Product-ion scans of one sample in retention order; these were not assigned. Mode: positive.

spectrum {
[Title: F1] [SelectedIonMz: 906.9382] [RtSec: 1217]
#Mass | Relative (%)
158.9846 | 13
226.9791 | 100
227.9820 | 5
294.9727 | 15
362.9697 | 52
430.9667 | 43
498.9649 | 22
566.9601 | 10
634.9513 | 5
903.7505 | 5
904.7608 | 5
}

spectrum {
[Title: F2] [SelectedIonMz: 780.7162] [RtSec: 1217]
#Mass | Relative (%)
226.9819 | 4
227.2294 | 97
228.2358 | 16
255.2639 | 100
256.2676 | 14
780.7133 | 8
}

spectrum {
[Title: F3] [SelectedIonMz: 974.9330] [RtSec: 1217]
#Mass | Relative (%)
158.9842 | 10
226.9795 | 100
294.9783 | 11
352.9439 | 4
362.9747 | 61
363.9880 | 6
364.9834 | 5
377.2876 | 6
420.9323 | 5
430.9695 | 87
431.9671 | 8
498.9631 | 26
513.2746 | 4
566.9545 | 25
634.9608 | 18
702.9568 | 4
}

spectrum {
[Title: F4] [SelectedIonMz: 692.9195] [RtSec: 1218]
#Mass | Relative (%)
158.9865 | 25
200.9767 | 4
216.9498 | 59
218.9468 | 21
226.9798 | 100
227.9850 | 10
284.9511 | 5
352.9421 | 12
362.9666 | 11
420.9346 | 11
689.5184 | 8
690.0336 | 10
690.5532 | 8
}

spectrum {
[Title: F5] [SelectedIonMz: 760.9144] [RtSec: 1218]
#Mass | Relative (%)
147.0239 | 5
158.9844 | 24
216.9496 | 49
218.9473 | 5
226.9799 | 100
227.2319 | 4
283.0122 | 5
284.9495 | 6
294.9740 | 7
352.9417 | 29
354.9385 | 16
362.9711 | 14
420.9380 | 12
421.9447 | 4
422.9347 | 8
430.9698 | 9
}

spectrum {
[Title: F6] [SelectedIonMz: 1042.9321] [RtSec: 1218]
#Mass | Relative (%)
158.9831 | 12
216.9462 | 6
226.9787 | 60
227.9779 | 6
294.9766 | 9
331.2301 | 6
352.9415 | 8
362.9697 | 74
378.9385 | 6
420.9413 | 10
430.9650 | 100
432.9639 | 7
498.9684 | 40
566.9612 | 31
567.9612 | 6
634.9497 | 23
702.9530 | 14
770.9572 | 6
}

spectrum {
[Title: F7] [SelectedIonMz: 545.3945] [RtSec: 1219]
#Mass | Relative (%)
147.0186 | 1
158.9818 | 2
193.0312 | 1
205.0701 | 2
216.9468 | 3
226.9776 | 2
273.2084 | 2
305.2127 | 1
311.3245 | 2
319.1715 | 1
343.0096 | 1
363.2074 | 11
364.2214 | 3
487.3854 | 9
488.3900 | 2
543.3630 | 1
543.4472 | 5
545.3969 | 100
}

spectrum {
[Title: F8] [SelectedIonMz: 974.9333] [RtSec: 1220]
#Mass | Relative (%)
158.9847 | 13
226.9800 | 100
227.9847 | 10
251.0630 | 5
294.9747 | 19
362.9707 | 77
363.9763 | 6
426.8837 | 5
430.9669 | 78
431.3420 | 8
431.9653 | 8
498.9631 | 23
566.9541 | 19
634.9572 | 13
702.9496 | 12
770.9482 | 6
971.8157 | 6
972.8258 | 5
}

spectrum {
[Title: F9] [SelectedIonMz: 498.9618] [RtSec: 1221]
#Mass | Relative (%)
143.0951 | 4
147.0214 | 4
158.9831 | 100
226.9801 | 85
227.2258 | 44
229.2352 | 6
319.1747 | 33
388.2375 | 4
443.3524 | 18
497.3985 | 16
}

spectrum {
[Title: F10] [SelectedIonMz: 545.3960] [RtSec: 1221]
#Mass | Relative (%)
130.0003 | 3
158.9843 | 5
175.0898 | 3
195.1227 | 3
216.9484 | 10
226.9836 | 3
283.1018 | 3
339.1142 | 3
341.2088 | 3
343.2624 | 6
346.1967 | 3
363.2085 | 11
487.3821 | 10
488.3959 | 3
542.4310 | 9
543.4386 | 8
543.5054 | 3
545.3969 | 100
}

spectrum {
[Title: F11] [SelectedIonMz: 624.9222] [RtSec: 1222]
#Mass | Relative (%)
216.9482 | 5
226.9790 | 10
540.0702 | 11
622.1064 | 100
623.1082 | 20
}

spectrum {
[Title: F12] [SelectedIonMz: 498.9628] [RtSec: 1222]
#Mass | Relative (%)
99.1009 | 6
158.9826 | 100
226.9799 | 73
227.2272 | 59
227.9873 | 10
228.2350 | 7
228.9827 | 5
302.0102 | 6
319.1754 | 69
320.1798 | 6
320.2000 | 7
365.1748 | 7
366.1854 | 5
431.3238 | 15
443.3523 | 38
444.3672 | 6
451.3134 | 7
497.4123 | 28
}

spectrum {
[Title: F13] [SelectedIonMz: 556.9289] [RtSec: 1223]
#Mass | Relative (%)
124.0267 | 5
145.9708 | 5
158.9846 | 22
216.9462 | 45
218.9457 | 23
226.9777 | 100
227.9843 | 5
251.0649 | 8
285.1457 | 10
286.9822 | 6
292.0257 | 6
351.2823 | 5
352.9638 | 5
355.1145 | 5
431.3340 | 8
553.8752 | 5
554.4211 | 5
554.9027 | 7
}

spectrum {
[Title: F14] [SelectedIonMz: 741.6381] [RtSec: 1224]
#Mass | Relative (%)
140.0868 | 4
158.9841 | 1
174.9624 | 1
200.9816 | 2
216.9495 | 3
218.9448 | 1
226.9799 | 3
227.2298 | 2
267.0226 | 1
276.0751 | 1
311.3381 | 2
331.2257 | 2
345.2736 | 1
541.3978 | 1
541.4344 | 1
739.5357 | 1
739.5840 | 2
741.6447 | 100
}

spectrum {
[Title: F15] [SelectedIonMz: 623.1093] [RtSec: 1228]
#Mass | Relative (%)
243.9724 | 5
245.9719 | 5
289.9822 | 6
331.9921 | 11
352.0016 | 10
394.0185 | 19
414.0267 | 16
416.0229 | 12
456.0424 | 21
458.0384 | 8
476.0517 | 16
478.0439 | 30
479.0576 | 5
540.0715 | 92
541.0678 | 15
558.0832 | 29
559.0908 | 7
623.1056 | 100
}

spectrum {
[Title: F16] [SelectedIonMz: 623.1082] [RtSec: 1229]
#Mass | Relative (%)
289.9750 | 5
290.9642 | 5
329.9972 | 4
331.9902 | 7
352.0056 | 7
394.0211 | 19
414.0206 | 12
416.0215 | 13
456.0472 | 15
458.0426 | 6
476.0476 | 18
478.0468 | 30
479.0560 | 5
540.0717 | 85
541.0776 | 12
558.0824 | 30
559.0884 | 6
623.1082 | 100
}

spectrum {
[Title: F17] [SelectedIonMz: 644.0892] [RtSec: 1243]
#Mass | Relative (%)
142.0924 | 7
159.1304 | 7
219.0408 | 8
232.9297 | 8
269.0210 | 8
420.4024 | 8
451.8542 | 8
454.8270 | 11
461.9062 | 7
493.7977 | 7
498.8761 | 7
499.3027 | 7
531.0251 | 8
554.1371 | 8
580.4189 | 7
582.0861 | 11
587.2271 | 9
644.0900 | 100
}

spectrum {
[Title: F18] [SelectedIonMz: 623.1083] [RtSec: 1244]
#Mass | Relative (%)
289.9795 | 6
329.9967 | 4
331.9940 | 11
333.9901 | 5
352.0011 | 8
353.9972 | 5
394.0192 | 16
414.0262 | 12
416.0223 | 10
456.0417 | 16
458.0386 | 6
476.0498 | 18
478.0482 | 33
540.0714 | 84
541.0737 | 14
558.0839 | 28
559.0831 | 5
623.1089 | 100
}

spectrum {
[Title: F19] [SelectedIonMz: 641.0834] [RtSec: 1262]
#Mass | Relative (%)
123.0970 | 64
157.1193 | 67
193.1498 | 66
215.1650 | 67
224.1494 | 66
240.1928 | 62
326.2289 | 58
375.2932 | 45
389.2910 | 54
396.0114 | 46
407.9319 | 61
414.0515 | 46
458.8362 | 53
480.0358 | 48
597.7759 | 49
602.1003 | 100
603.1284 | 74
638.0331 | 46
}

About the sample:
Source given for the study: Colostethus panamansis
Acquired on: maXis
This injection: extract: ethyl acetate; setting: dorsal skin; medium: R2A broth
Study: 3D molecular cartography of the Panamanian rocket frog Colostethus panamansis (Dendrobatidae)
